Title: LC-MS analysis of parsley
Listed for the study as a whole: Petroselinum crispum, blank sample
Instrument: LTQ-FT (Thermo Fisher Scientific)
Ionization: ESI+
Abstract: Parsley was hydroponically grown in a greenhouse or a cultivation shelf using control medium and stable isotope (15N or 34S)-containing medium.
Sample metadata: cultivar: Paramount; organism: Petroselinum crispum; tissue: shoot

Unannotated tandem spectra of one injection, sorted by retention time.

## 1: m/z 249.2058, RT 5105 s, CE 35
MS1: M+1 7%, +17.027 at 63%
104.9944 ... 3, 114.9116 ... 39, 116.9564 ... 11, 122.9951 ... 1, 132.8876 ... 2, 147.1172 ... 1, 172.9673 ... 100, 174.9254 ... 9, 203.1934 ... 2, 207.2239 ... 1, 221.1434 ... 1, 230.9600 ... 14, 231.9502 ... 1, 234.1134 ... 2

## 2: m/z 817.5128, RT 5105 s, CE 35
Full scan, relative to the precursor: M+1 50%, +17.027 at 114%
261.0746 ... 13, 287.0674 ... 3, 313.3418 ... 32, 335.2324 ... 8, 351.3903 ... 2, 373.4156 ... 4, 377.3140 ... 2, 401.3811 ... 2, 415.1308 ... 2, 465.1183 ... 5, 489.3271 ... 3, 491.4460 ... 4, 499.5406 ... 3, 539.3912 ... 13, 543.2926 ... 5, 554.5231 ... 3, 561.4617 ... 14, 573.5711 ... 28, 579.1080 ... 4, 591.3076 ... 100, 602.4628 ... 3, 645.1059 ... 2, 681.5906 ... 3, 744.7865 ... 7, 745.4747 ... 11, 763.4811 ... 8, 781.6584 ... 12, 799.5205 ... 45

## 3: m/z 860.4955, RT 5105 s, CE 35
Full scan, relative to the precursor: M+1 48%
262.1962 ... 9, 335.3015 ... 2, 409.4725 ... 2, 413.3003 ... 3, 431.4216 ... 2, 445.3773 ... 3, 452.1017 ... 2, 483.4398 ... 7, 487.9011 ... 2, 501.4080 ... 100, 565.2939 ... 2, 580.5019 ... 4, 599.6017 ... 2, 604.3288 ... 5, 609.5407 ... 3, 613.3997 ... 2, 617.4411 ... 3, 629.4230 ... 2, 632.5480 ... 44, 634.6708 ... 6, 636.7500 ... 6, 645.4460 ... 34, 663.1023 ... 2, 731.6474 ... 2, 762.3273 ... 3, 816.1382 ... 2, 842.5836 ... 8, 843.5651 ... 3

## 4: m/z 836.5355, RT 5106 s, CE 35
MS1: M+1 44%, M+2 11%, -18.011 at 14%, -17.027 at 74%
261.1595 ... 8, 313.3833 ... 50, 317.3252 ... 9, 335.3050 ... 43, 353.3611 ... 3, 453.2604 ... 5, 467.2173 ... 8, 489.1844 ... 5, 539.3156 ... 7, 541.3013 ... 41, 545.4217 ... 3, 562.5848 ... 4, 563.3078 ... 27, 573.4461 ... 69, 575.5477 ... 9, 590.7114 ... 8, 591.3909 ... 81, 592.6950 ... 3, 593.3839 ... 3, 608.1618 ... 4, 681.6111 ... 2, 747.4431 ... 7, 765.0607 ... 4, 765.7101 ... 4, 783.3069 ... 12, 801.4663 ... 45, 818.3627 ... 5, 819.2719 ... 100

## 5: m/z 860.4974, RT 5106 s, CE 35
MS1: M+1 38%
255.0679 ... 2, 262.0963 ... 5, 281.0811 ... 3, 317.3950 ... 4, 394.2473 ... 2, 472.8212 ... 4, 474.9250 ... 3, 483.4255 ... 16, 489.8196 ... 3, 499.9616 ... 2, 501.4330 ... 100, 533.1650 ... 2, 551.2253 ... 3, 556.9857 ... 3, 580.0225 ... 3, 589.2764 ... 2, 599.3697 ... 4, 603.2881 ... 5, 605.3674 ... 7, 609.2540 ... 3, 632.5107 ... 24, 634.5775 ... 2, 645.3466 ... 39, 663.1265 ... 3, 674.6646 ... 2, 774.4205 ... 4, 828.5269 ... 4, 842.4612 ... 2

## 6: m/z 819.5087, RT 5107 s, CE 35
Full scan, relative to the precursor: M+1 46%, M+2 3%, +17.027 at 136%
243.2024 ... 3, 261.1391 ... 3, 281.0737 ... 2, 300.2120 ... 2, 314.3486 ... 6, 317.3643 ... 2, 335.2987 ... 4, 375.2528 ... 2, 471.9955 ... 2, 487.0251 ... 2, 541.3160 ... 10, 542.3430 ... 11, 563.3853 ... 8, 564.3037 ... 4, 574.3772 ... 19, 591.3418 ... 9, 592.4222 ... 56, 616.9879 ... 2, 628.5992 ... 2, 637.2158 ... 6, 719.9561 ... 2, 748.3865 ... 10, 761.3558 ... 100, 766.5070 ... 3, 784.3218 ... 10, 801.7627 ... 3, 802.5271 ... 22, 803.5410 ... 4

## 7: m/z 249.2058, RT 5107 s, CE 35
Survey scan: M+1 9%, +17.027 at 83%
100.9952 ... 6, 114.8989 ... 33, 116.9771 ... 14, 122.0398 ... 4, 122.9297 ... 3, 132.9514 ... 2, 173.0402 ... 100, 175.0117 ... 10, 189.1114 ... 1, 191.0219 ... 1, 193.1376 ... 2, 207.0829 ... 2, 231.0340 ... 15, 234.2492 ... 3

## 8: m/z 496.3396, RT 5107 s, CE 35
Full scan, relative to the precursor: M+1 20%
183.9732 ... 100, 410.8192 ... 1, 419.4658 ... 3, 478.4540 ... 83, 479.3152 ... 3

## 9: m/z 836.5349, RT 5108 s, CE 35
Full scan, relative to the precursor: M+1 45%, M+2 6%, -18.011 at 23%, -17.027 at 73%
261.1560 ... 13, 313.3616 ... 68, 317.1686 ... 8, 335.3085 ... 38, 337.3130 ... 4, 466.8021 ... 3, 467.4324 ... 5, 471.3571 ... 6, 539.1827 ... 7, 540.5792 ... 6, 541.3132 ... 42, 563.3217 ... 30, 573.4929 ... 93, 574.5937 ... 4, 575.5701 ... 13, 591.3041 ... 90, 593.3123 ... 6, 607.8826 ... 7, 615.6071 ... 4, 627.5676 ... 4, 681.3565 ... 7, 747.3880 ... 5, 765.4893 ... 6, 783.5129 ... 16, 800.6808 ... 4, 801.5126 ... 44, 818.6489 ... 12, 819.3359 ... 100

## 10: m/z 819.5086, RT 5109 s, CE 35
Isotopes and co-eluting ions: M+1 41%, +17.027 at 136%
261.1784 ... 6, 313.2666 ... 29, 317.2852 ... 7, 353.3971 ... 2, 435.1247 ... 2, 467.1943 ... 5, 488.8869 ... 3, 519.7117 ... 2, 526.9723 ... 2, 541.3182 ... 24, 563.0809 ... 21, 563.7057 ... 2, 569.3736 ... 2, 573.4503 ... 36, 581.4746 ... 2, 591.3255 ... 100, 592.3117 ... 4, 593.4730 ... 4, 615.4435 ... 4, 631.0041 ... 1, 663.2658 ... 3, 728.0296 ... 1, 729.5344 ... 3, 737.6790 ... 2, 747.4858 ... 12, 765.3464 ... 6, 783.4734 ... 6, 801.3900 ... 52

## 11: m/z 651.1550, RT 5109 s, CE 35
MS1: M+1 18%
271.0575 ... 100, 403.4045 ... 1, 433.1793 ... 5, 475.2186 ... 2, 501.1625 ... 1, 519.1790 ... 68, 565.0831 ... 4, 632.9875 ... 2

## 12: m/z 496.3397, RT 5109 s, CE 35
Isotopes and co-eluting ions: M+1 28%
184.0794 ... 100, 270.9447 ... 1, 419.3130 ... 5, 436.3641 ... 2, 461.1520 ... 2, 478.4411 ... 61, 479.4055 ... 3

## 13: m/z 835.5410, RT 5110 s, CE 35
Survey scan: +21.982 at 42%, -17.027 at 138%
262.2515 ... 4, 313.2626 ... 25, 314.3003 ... 31, 331.1600 ... 7, 332.2222 ... 6, 335.2529 ... 41, 336.1747 ... 25, 447.9019 ... 4, 463.3849 ... 5, 465.2491 ... 9, 539.2816 ... 25, 540.4054 ... 13, 561.1640 ... 19, 562.3126 ... 23, 573.7678 ... 24, 574.5752 ... 87, 591.3470 ... 22, 592.3110 ... 61, 607.6998 ... 4, 676.4612 ... 8, 682.7842 ... 5, 746.0967 ... 10, 764.2604 ... 20, 775.3748 ... 9, 782.5172 ... 19, 800.3619 ... 100, 804.5132 ... 6, 818.1896 ... 78

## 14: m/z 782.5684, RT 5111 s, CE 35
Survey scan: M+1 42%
453.3422 ... 14, 490.0996 ... 10, 502.4348 ... 39, 503.3182 ... 63, 504.5356 ... 37, 520.4048 ... 52, 521.3615 ... 13, 522.3204 ... 49, 539.1966 ... 23, 563.1637 ... 14, 599.6741 ... 13, 600.7655 ... 7, 601.8461 ... 15, 604.3939 ... 8, 622.4636 ... 100, 643.5814 ... 89, 644.5677 ... 7, 651.5819 ... 19, 656.4662 ... 11, 722.4284 ... 13, 724.6776 ... 22, 740.5120 ... 7, 750.3816 ... 8, 766.5115 ... 41

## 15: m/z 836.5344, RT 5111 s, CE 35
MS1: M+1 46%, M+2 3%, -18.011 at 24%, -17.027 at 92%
243.2126 ... 4, 261.2939 ... 9, 313.2188 ... 69, 317.3929 ... 4, 330.8141 ... 2, 332.9600 ... 2, 335.2497 ... 41, 337.2738 ... 9, 443.2807 ... 2, 489.1708 ... 5, 509.3361 ... 2, 539.3739 ... 7, 540.6646 ... 5, 541.3900 ... 26, 562.7321 ... 3, 563.3440 ... 26, 573.5540 ... 100, 575.5242 ... 8, 591.3784 ... 69, 592.4321 ... 4, 607.9094 ... 4, 615.5425 ... 3, 747.3632 ... 13, 765.5347 ... 10, 783.4594 ... 24, 801.3497 ... 42, 818.6718 ... 14, 819.3499 ... 91

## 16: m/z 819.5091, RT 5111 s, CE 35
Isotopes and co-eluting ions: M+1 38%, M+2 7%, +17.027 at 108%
261.3251 ... 8, 313.3442 ... 29, 317.3840 ... 3, 333.1540 ... 3, 353.2852 ... 4, 369.3677 ... 4, 429.4091 ... 2, 466.8947 ... 4, 491.2644 ... 5, 531.5590 ... 4, 541.2442 ... 25, 549.0450 ... 2, 562.5108 ... 2, 563.4124 ... 17, 569.1297 ... 3, 573.3978 ... 26, 590.7603 ... 9, 591.3650 ... 100, 593.3646 ... 3, 597.6002 ... 2, 615.4721 ... 5, 639.0458 ... 2, 681.7038 ... 3, 747.2820 ... 12, 759.2282 ... 2, 765.2337 ... 5, 783.5640 ... 14, 801.4281 ... 60

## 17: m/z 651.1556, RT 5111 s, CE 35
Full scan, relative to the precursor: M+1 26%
271.1339 ... 100, 403.1616 ... 2, 433.1662 ... 5, 475.1342 ... 2, 501.1392 ... 2, 519.1697 ... 52, 565.0219 ... 4, 633.3092 ... 3

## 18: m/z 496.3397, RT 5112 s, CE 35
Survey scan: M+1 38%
165.8577 ... 2, 184.0413 ... 100, 203.0520 ... 3, 271.1839 ... 1, 281.2815 ... 1, 360.2471 ... 1, 419.3591 ... 8, 460.8629 ... 2, 478.3870 ... 93, 479.4952 ... 2

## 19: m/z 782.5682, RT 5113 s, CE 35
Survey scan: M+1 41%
291.1743 ... 11, 360.1829 ... 10, 387.4193 ... 7, 407.3321 ... 6, 443.1005 ... 12, 502.5082 ... 90, 503.4139 ... 58, 504.5099 ... 88, 519.5567 ... 8, 521.2660 ... 52, 522.4398 ... 84, 559.6424 ... 26, 562.6115 ... 12, 572.3447 ... 9, 592.1212 ... 7, 601.1144 ... 24, 601.7654 ... 9, 622.3874 ... 26, 643.4465 ... 100, 644.0845 ... 11, 692.5090 ... 6, 739.9634 ... 8, 741.6337 ... 14, 767.4306 ... 23

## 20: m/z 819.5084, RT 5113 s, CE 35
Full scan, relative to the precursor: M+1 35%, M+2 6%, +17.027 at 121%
238.9790 ... 2, 261.2839 ... 10, 313.2758 ... 18, 317.2982 ... 4, 335.3595 ... 22, 353.2772 ... 5, 409.1075 ... 2, 467.1620 ... 9, 489.3538 ... 3, 491.3475 ... 9, 509.2104 ... 4, 527.5089 ... 2, 541.3054 ... 24, 563.2591 ... 10, 569.4623 ... 3, 573.3745 ... 34, 581.2428 ... 3, 589.5670 ... 2, 591.2779 ... 100, 592.3184 ... 5, 593.5158 ... 5, 639.4844 ... 4, 665.6118 ... 3, 681.4677 ... 2, 747.3633 ... 7, 765.5141 ... 5, 783.2729 ... 11, 801.3193 ... 64

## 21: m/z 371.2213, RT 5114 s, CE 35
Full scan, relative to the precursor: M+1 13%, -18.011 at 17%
133.1131 ... 16, 148.9786 ... 4, 151.1100 ... 8, 164.9686 ... 43, 166.9577 ... 4, 177.0767 ... 25, 203.0715 ... 6, 205.2106 ... 11, 209.1261 ... 5, 221.1435 ... 12, 231.1999 ... 13, 239.0095 ... 6, 244.9633 ... 6, 253.2741 ... 5, 255.1094 ... 5, 265.2785 ... 7, 271.1244 ... 5, 283.1674 ... 15, 294.1727 ... 7, 297.1628 ... 13, 309.1163 ... 8, 310.2521 ... 15, 327.1736 ... 14, 335.3368 ... 10, 343.1672 ... 12, 352.8032 ... 100, 354.4248 ... 5, 355.0324 ... 15

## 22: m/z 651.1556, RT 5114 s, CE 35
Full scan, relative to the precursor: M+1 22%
270.9841 ... 100, 403.1526 ... 1, 433.1818 ... 6, 475.0097 ... 4, 501.2444 ... 1, 519.0583 ... 56, 565.0718 ... 3, 607.3327 ... 1, 632.5333 ... 2, 633.3005 ... 2

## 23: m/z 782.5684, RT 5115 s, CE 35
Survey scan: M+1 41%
387.3295 ... 9, 441.3431 ... 5, 444.3217 ... 7, 447.4621 ... 9, 467.4556 ... 7, 498.3588 ... 16, 502.4126 ... 32, 503.4255 ... 52, 504.3853 ... 4, 520.5894 ... 8, 521.3015 ... 35, 522.4043 ... 21, 556.5233 ... 4, 574.3482 ... 7, 600.8237 ... 5, 604.4292 ... 10, 612.5596 ... 7, 622.3740 ... 100, 629.6075 ... 6, 643.4314 ... 54, 660.8513 ... 10, 740.8351 ... 7, 766.6594 ... 4

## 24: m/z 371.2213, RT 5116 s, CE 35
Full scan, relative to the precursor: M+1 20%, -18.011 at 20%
133.0047 ... 14, 146.9915 ... 5, 151.1163 ... 8, 163.1413 ... 3, 165.0815 ... 7, 165.9633 ... 3, 173.8380 ... 3, 177.0104 ... 12, 178.9417 ... 5, 191.1945 ... 7, 213.2038 ... 4, 221.0873 ... 9, 229.1057 ... 4, 247.1567 ... 6, 249.1673 ... 3, 273.1882 ... 4, 283.1379 ... 6, 287.3296 ... 5, 289.0550 ... 6, 297.1569 ... 3, 310.2237 ... 11, 335.2260 ... 6, 339.3157 ... 4, 343.2758 ... 4, 352.2273 ... 14, 353.2341 ... 100, 354.2276 ... 5, 355.0909 ... 20

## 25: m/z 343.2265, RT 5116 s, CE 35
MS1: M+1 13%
109.0463 ... 2, 120.9125 ... 2, 123.0638 ... 2, 149.1001 ... 2, 163.1045 ... 3, 177.0866 ... 15, 191.0891 ... 4, 209.1203 ... 2, 219.1457 ... 3, 221.1578 ... 3, 225.0948 ... 2, 227.1108 ... 4, 229.2769 ... 2, 243.2253 ... 3, 245.0584 ... 21, 247.2547 ... 2, 249.1444 ... 2, 259.2534 ... 5, 261.2155 ... 3, 263.1445 ... 2, 269.2882 ... 3, 273.2549 ... 2, 283.3327 ... 2, 287.1763 ... 5, 301.2686 ... 3, 307.2794 ... 7, 314.3756 ... 20, 325.3135 ... 100

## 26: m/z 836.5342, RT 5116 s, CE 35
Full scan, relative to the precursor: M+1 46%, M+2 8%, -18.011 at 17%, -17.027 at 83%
313.2661 ... 100, 314.2684 ... 18, 315.1327 ... 13, 335.6987 ... 11, 337.2936 ... 32, 357.3818 ... 7, 371.3618 ... 25, 392.4119 ... 7, 467.4835 ... 18, 469.0546 ... 9, 481.0383 ... 10, 541.2540 ... 77, 543.0443 ... 19, 564.3633 ... 12, 565.2507 ... 48, 575.1563 ... 84, 575.7639 ... 48, 591.1494 ... 20, 592.6605 ... 48, 593.3525 ... 69, 609.9756 ... 19, 621.4626 ... 9, 747.5193 ... 10, 767.5788 ... 26, 785.1915 ... 20, 792.9828 ... 8, 803.4964 ... 80, 821.2407 ... 84

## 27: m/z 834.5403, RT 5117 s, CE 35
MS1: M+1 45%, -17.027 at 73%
243.2206 ... 2, 261.1753 ... 5, 313.2471 ... 39, 317.3242 ... 5, 335.3708 ... 29, 441.2363 ... 3, 465.0635 ... 2, 469.4208 ... 3, 517.5071 ... 2, 525.1583 ... 4, 539.3391 ... 25, 561.2893 ... 41, 573.4778 ... 100, 591.3214 ... 61, 608.2423 ... 4, 615.7857 ... 5, 633.2598 ... 4, 637.5578 ... 3, 644.9029 ... 3, 665.6961 ... 3, 683.8455 ... 2, 701.2575 ... 3, 762.9744 ... 6, 781.5254 ... 9, 798.6601 ... 11, 799.4208 ... 26, 815.9330 ... 5, 817.3196 ... 92

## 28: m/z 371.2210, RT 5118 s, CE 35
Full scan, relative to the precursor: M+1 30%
129.0776 ... 4, 132.9250 ... 20, 150.9354 ... 9, 165.1012 ... 5, 167.0673 ... 3, 177.0018 ... 15, 199.1420 ... 3, 221.0862 ... 6, 230.9805 ... 3, 243.2886 ... 3, 257.0374 ... 3, 264.8607 ... 7, 271.0061 ... 12, 295.1753 ... 4, 296.6927 ... 9, 311.3163 ... 3, 313.0314 ... 5, 314.7693 ... 3, 324.9559 ... 12, 327.0600 ... 6, 329.1213 ... 2, 335.1978 ... 4, 339.1313 ... 5, 342.9689 ... 17, 353.2743 ... 100, 354.4060 ... 10, 355.1350 ... 10, 362.0352 ... 4

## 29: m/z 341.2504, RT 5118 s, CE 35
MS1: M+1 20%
109.0882 ... 2, 121.0792 ... 5, 135.1114 ... 7, 137.0972 ... 3, 149.1819 ... 5, 151.0075 ... 10, 165.0497 ... 4, 175.1874 ... 2, 177.0972 ... 4, 179.0991 ... 2, 189.1387 ... 6, 191.1579 ... 7, 203.1255 ... 9, 205.1132 ... 4, 217.1676 ... 10, 219.1380 ... 2, 229.1390 ... 6, 231.0874 ... 8, 243.1564 ... 17, 245.1603 ... 7, 247.2392 ... 10, 257.0782 ... 8, 259.1935 ... 6, 271.1681 ... 6, 285.2260 ... 12, 299.2952 ... 4, 305.3296 ... 5, 323.2471 ... 100

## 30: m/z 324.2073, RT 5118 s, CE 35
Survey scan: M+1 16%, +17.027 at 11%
212.0393 ... 2, 268.1285 ... 100

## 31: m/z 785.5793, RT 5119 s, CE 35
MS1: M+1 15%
370.2095 ... 21, 387.3438 ... 85, 415.0234 ... 37, 445.4360 ... 38, 465.3712 ... 24, 471.1154 ... 20, 477.4166 ... 35, 502.1901 ... 67, 504.5400 ... 45, 505.3447 ... 19, 518.4792 ... 19, 529.5540 ... 44, 546.1791 ... 35, 547.5400 ... 25, 555.3071 ... 35, 560.1948 ... 23, 601.2451 ... 57, 602.4880 ... 15, 611.5311 ... 26, 622.3583 ... 23, 644.2651 ... 78, 651.1239 ... 65, 663.4944 ... 22, 671.3052 ... 43, 712.3672 ... 48, 725.6093 ... 22, 755.5295 ... 30, 767.5657 ... 100

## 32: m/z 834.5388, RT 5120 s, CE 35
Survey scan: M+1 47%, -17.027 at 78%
233.0929 ... 3, 261.2997 ... 3, 277.1994 ... 3, 313.2619 ... 53, 317.3845 ... 7, 325.2496 ... 3, 335.3674 ... 36, 345.2593 ... 5, 464.7969 ... 5, 487.1870 ... 3, 492.1576 ... 4, 529.4236 ... 3, 530.7966 ... 3, 537.5883 ... 3, 539.2965 ... 34, 561.3724 ... 17, 573.5562 ... 100, 591.4460 ... 56, 605.5779 ... 3, 607.7905 ... 5, 615.4482 ... 4, 652.6070 ... 3, 681.6077 ... 8, 692.8784 ... 2, 781.3526 ... 18, 799.4299 ... 32, 816.5231 ... 12, 817.3241 ... 74

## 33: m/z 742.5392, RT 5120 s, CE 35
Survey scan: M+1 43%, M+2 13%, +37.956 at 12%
255.0902 ... 29, 297.1964 ... 33, 340.9346 ... 17, 357.4158 ... 9, 408.2279 ... 13, 428.7951 ... 9, 441.2076 ... 47, 494.5547 ... 12, 528.1839 ... 10, 545.3325 ... 46, 552.4550 ... 20, 556.1122 ... 12, 563.8265 ... 14, 570.2303 ... 12, 574.5259 ... 12, 596.0901 ... 19, 601.4926 ... 100, 613.2093 ... 32, 614.9036 ... 27, 651.7852 ... 25, 679.2276 ... 15, 681.4487 ... 9, 689.4778 ... 31, 707.3015 ... 23, 719.8998 ... 11, 722.2184 ... 19, 724.5185 ... 55, 725.3516 ... 45

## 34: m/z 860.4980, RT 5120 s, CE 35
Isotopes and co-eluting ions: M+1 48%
262.1766 ... 17, 272.1119 ... 8, 299.3576 ... 6, 308.0197 ... 6, 377.4472 ... 6, 434.3803 ... 6, 501.4805 ... 51, 502.4727 ... 100, 511.3856 ... 5, 529.5558 ... 5, 567.4833 ... 8, 605.3128 ... 10, 612.5571 ... 10, 629.4155 ... 6, 632.9704 ... 33, 633.7319 ... 42, 637.2164 ... 12, 646.1940 ... 19, 663.0862 ... 5, 679.4606 ... 10, 702.9684 ... 6, 712.8190 ... 10, 717.6297 ... 13, 719.0112 ... 13, 761.2552 ... 22, 790.0138 ... 5, 843.4753 ... 24, 844.3754 ... 20

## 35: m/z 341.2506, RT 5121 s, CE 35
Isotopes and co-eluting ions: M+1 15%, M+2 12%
121.0366 ... 4, 135.1480 ... 5, 137.0045 ... 3, 149.1451 ... 4, 151.1028 ... 9, 157.0297 ... 2, 161.1184 ... 2, 173.0972 ... 4, 177.0942 ... 2, 187.0482 ... 3, 189.2110 ... 5, 191.0630 ... 7, 203.1679 ... 5, 205.1992 ... 5, 217.1549 ... 13, 219.0416 ... 3, 229.1514 ... 5, 231.1266 ... 9, 243.1442 ... 16, 245.1244 ... 8, 247.2526 ... 8, 257.2488 ... 7, 259.3135 ... 5, 271.2206 ... 4, 285.2096 ... 10, 299.3493 ... 6, 305.2532 ... 4, 323.2534 ... 100

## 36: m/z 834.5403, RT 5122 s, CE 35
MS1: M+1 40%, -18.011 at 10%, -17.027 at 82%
261.0570 ... 5, 313.3160 ... 33, 317.2551 ... 3, 333.1263 ... 3, 334.7383 ... 3, 335.4003 ... 34, 353.1155 ... 3, 451.4120 ... 3, 465.1362 ... 7, 469.3921 ... 3, 487.3031 ... 5, 539.3751 ... 35, 546.1006 ... 3, 555.3107 ... 3, 561.2104 ... 27, 573.4864 ... 72, 591.2911 ... 100, 608.5988 ... 3, 615.5225 ... 3, 626.4828 ... 4, 681.5767 ... 4, 745.1843 ... 9, 751.7204 ... 3, 763.5728 ... 7, 781.4210 ... 10, 799.4022 ... 60, 811.2053 ... 3, 817.3818 ... 95

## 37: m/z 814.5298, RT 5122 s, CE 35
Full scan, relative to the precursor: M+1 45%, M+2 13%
254.1076 ... 97, 282.1929 ... 31, 291.3277 ... 62, 312.2221 ... 62, 340.2170 ... 79, 345.2136 ... 38, 469.4839 ... 35, 472.4355 ... 92, 484.1810 ... 59, 513.2118 ... 33, 551.3215 ... 42, 560.3306 ... 38, 572.5641 ... 99, 652.5786 ... 70, 654.5392 ... 38, 666.3314 ... 89, 722.5532 ... 60, 723.7546 ... 83, 754.1168 ... 73, 796.5705 ... 100

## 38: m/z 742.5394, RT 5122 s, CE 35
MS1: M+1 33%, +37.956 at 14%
300.0680 ... 14, 307.1996 ... 12, 350.2839 ... 22, 412.1373 ... 19, 425.7111 ... 13, 442.2545 ... 17, 462.3948 ... 32, 476.4395 ... 20, 493.5845 ... 12, 500.5609 ... 11, 518.3629 ... 15, 527.2823 ... 24, 538.3262 ... 14, 545.6948 ... 13, 601.3452 ... 100, 610.0943 ... 27, 610.7027 ... 14, 613.2045 ... 19, 631.0859 ... 24, 641.8026 ... 19, 644.5402 ... 18, 658.4653 ... 17, 668.3568 ... 12, 696.7043 ... 43, 707.3135 ... 21, 712.8092 ... 10, 724.5557 ... 54, 725.2541 ... 25

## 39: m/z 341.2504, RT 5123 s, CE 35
121.0210 ... 4, 123.0617 ... 3, 135.1484 ... 7, 137.0793 ... 3, 149.0673 ... 4, 150.9752 ... 8, 163.0598 ... 3, 177.0762 ... 4, 189.1611 ... 4, 191.1704 ... 6, 197.0496 ... 3, 203.2212 ... 8, 205.2071 ... 3, 217.1422 ... 9, 219.1205 ... 2, 229.1808 ... 3, 231.2524 ... 8, 243.2221 ... 11, 245.1513 ... 5, 247.2867 ... 9, 257.1318 ... 5, 259.1708 ... 3, 271.0445 ... 4, 285.2339 ... 7, 299.2767 ... 5, 305.2940 ... 5, 313.3540 ... 4, 323.2090 ... 100

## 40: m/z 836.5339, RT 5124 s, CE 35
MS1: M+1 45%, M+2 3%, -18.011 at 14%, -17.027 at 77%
243.1503 ... 4, 261.2372 ... 3, 313.3744 ... 33, 314.3529 ... 15, 335.1913 ... 24, 336.2573 ... 14, 369.3462 ... 6, 372.3539 ... 3, 453.3392 ... 3, 468.3245 ... 4, 488.9829 ... 3, 540.0874 ... 4, 541.2684 ... 13, 542.4188 ... 21, 563.3454 ... 13, 564.3687 ... 19, 573.7154 ... 22, 574.6459 ... 60, 591.4975 ... 10, 592.3896 ... 52, 609.1801 ... 5, 748.7527 ... 4, 784.2112 ... 4, 801.3168 ... 4, 802.3588 ... 49, 803.1063 ... 4, 819.4008 ... 12, 820.3375 ... 100

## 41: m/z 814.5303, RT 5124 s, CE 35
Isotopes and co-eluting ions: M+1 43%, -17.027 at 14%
387.3094 ... 36, 407.0991 ... 28, 441.2104 ... 29, 463.3875 ... 60, 466.1818 ... 40, 494.2293 ... 24, 505.2957 ... 100, 540.2050 ... 60, 554.8220 ... 26, 588.5782 ... 46, 602.6404 ... 33, 614.1684 ... 54, 655.8555 ... 25, 673.4501 ... 20, 680.1448 ... 38, 700.6352 ... 55, 710.9501 ... 60, 721.7488 ... 31, 738.6137 ... 36, 755.6500 ... 26, 768.1542 ... 50, 796.4841 ... 94

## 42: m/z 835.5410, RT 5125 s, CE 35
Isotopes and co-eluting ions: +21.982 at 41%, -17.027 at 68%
255.0834 ... 4, 285.3266 ... 5, 314.3802 ... 28, 328.8152 ... 6, 332.3618 ... 6, 335.3620 ... 33, 378.2230 ... 5, 452.8110 ... 10, 463.4135 ... 5, 469.4012 ... 6, 500.4240 ... 5, 539.1338 ... 10, 540.2675 ... 30, 561.2658 ... 13, 573.4251 ... 19, 574.5301 ... 100, 591.3651 ... 17, 592.2313 ... 94, 593.0561 ... 4, 689.4437 ... 8, 703.4650 ... 5, 708.2394 ... 4, 725.3715 ... 4, 746.5082 ... 4, 782.6602 ... 7, 799.9564 ... 24, 800.6501 ... 25, 818.2230 ... 90

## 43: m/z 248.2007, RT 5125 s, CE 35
104.9246 ... 49, 109.0426 ... 1, 122.0240 ... 100

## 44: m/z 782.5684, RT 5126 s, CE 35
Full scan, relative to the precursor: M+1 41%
333.8817 ... 3, 339.1523 ... 8, 502.3990 ... 100, 520.3114 ... 56, 567.4541 ... 5, 573.5570 ... 3, 689.4072 ... 5, 763.4197 ... 4

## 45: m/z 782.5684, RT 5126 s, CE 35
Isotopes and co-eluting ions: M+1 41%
243.3006 ... 2, 271.2077 ... 2, 367.1839 ... 7, 456.4653 ... 2, 462.9641 ... 3, 481.4221 ... 4, 502.4388 ... 69, 503.3606 ... 24, 505.3316 ... 2, 520.4879 ... 100, 521.3682 ... 24, 534.6271 ... 5, 539.2552 ... 3, 579.4431 ... 2, 580.6213 ... 2, 600.7309 ... 8, 620.2079 ... 4, 681.6136 ... 4, 725.9084 ... 4, 737.5419 ... 2

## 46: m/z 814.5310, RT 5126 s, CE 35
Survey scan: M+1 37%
330.0520 ... 13, 348.1134 ... 6, 399.2162 ... 6, 440.3067 ... 9, 554.5381 ... 12, 560.6996 ... 17, 564.2285 ... 19, 600.9918 ... 7, 611.9832 ... 20, 634.0132 ... 24, 645.2929 ... 12, 680.0455 ... 12, 684.4091 ... 13, 711.4627 ... 7, 719.2585 ... 19, 749.8033 ... 11, 754.5344 ... 9, 778.3338 ... 20, 796.3087 ... 100

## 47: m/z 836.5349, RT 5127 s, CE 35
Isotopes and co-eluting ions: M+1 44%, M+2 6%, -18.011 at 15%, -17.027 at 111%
313.3239 ... 60, 314.2178 ... 24, 335.2145 ... 24, 336.3104 ... 24, 337.1466 ... 5, 417.3141 ... 4, 467.2942 ... 5, 472.4281 ... 4, 539.2981 ... 9, 541.2336 ... 6, 542.3755 ... 17, 556.3946 ... 4, 563.5915 ... 22, 564.4543 ... 12, 573.3919 ... 25, 574.4660 ... 86, 576.4674 ... 13, 582.3907 ... 5, 590.9888 ... 27, 592.2767 ... 85, 682.6995 ... 6, 748.4042 ... 12, 766.4239 ... 10, 784.4071 ... 18, 802.0452 ... 16, 802.6517 ... 32, 819.7697 ... 25, 820.3792 ... 100

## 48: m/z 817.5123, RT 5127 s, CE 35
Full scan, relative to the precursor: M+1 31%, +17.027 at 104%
261.1809 ... 7, 279.1318 ... 3, 287.1817 ... 6, 313.3365 ... 19, 317.3151 ... 5, 335.2750 ... 12, 351.3754 ... 4, 353.3705 ... 4, 369.2056 ... 3, 433.0674 ... 4, 443.0906 ... 3, 504.2554 ... 4, 515.3715 ... 3, 517.2539 ... 3, 539.3040 ... 35, 561.1822 ... 16, 573.4449 ... 27, 585.5787 ... 3, 591.3102 ... 100, 591.9547 ... 3, 615.4459 ... 6, 665.5611 ... 4, 681.2888 ... 4, 727.1202 ... 3, 745.4615 ... 12, 781.4409 ... 7, 782.3034 ... 7, 799.4424 ... 47

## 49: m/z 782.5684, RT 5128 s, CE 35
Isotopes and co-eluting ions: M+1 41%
337.2149 ... 11, 453.2472 ... 3, 502.3589 ... 90, 503.4820 ... 65, 520.3868 ... 100, 521.3754 ... 21, 599.1297 ... 3, 600.6578 ... 25, 612.3582 ... 4, 615.6989 ... 4, 653.5222 ... 3, 709.1290 ... 6, 764.6738 ... 23

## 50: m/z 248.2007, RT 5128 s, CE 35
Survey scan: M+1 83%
104.9384 ... 47, 109.0364 ... 2, 121.9782 ... 100

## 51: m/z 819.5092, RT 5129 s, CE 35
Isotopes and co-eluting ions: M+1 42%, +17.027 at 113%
262.2930 ... 4, 312.9110 ... 6, 314.0071 ... 10, 335.3359 ... 4, 336.3694 ... 11, 491.4034 ... 27, 492.3381 ... 27, 510.2197 ... 4, 541.3463 ... 6, 542.2997 ... 6, 569.5732 ... 21, 570.3549 ... 9, 574.3863 ... 33, 591.4561 ... 9, 592.3954 ... 74, 616.7756 ... 4, 637.2792 ... 7, 640.6646 ... 4, 658.4193 ... 6, 682.4730 ... 6, 690.6099 ... 4, 730.2016 ... 4, 748.5444 ... 8, 761.4255 ... 100, 766.7358 ... 6, 782.5750 ... 6, 784.5175 ... 9, 802.4359 ... 50
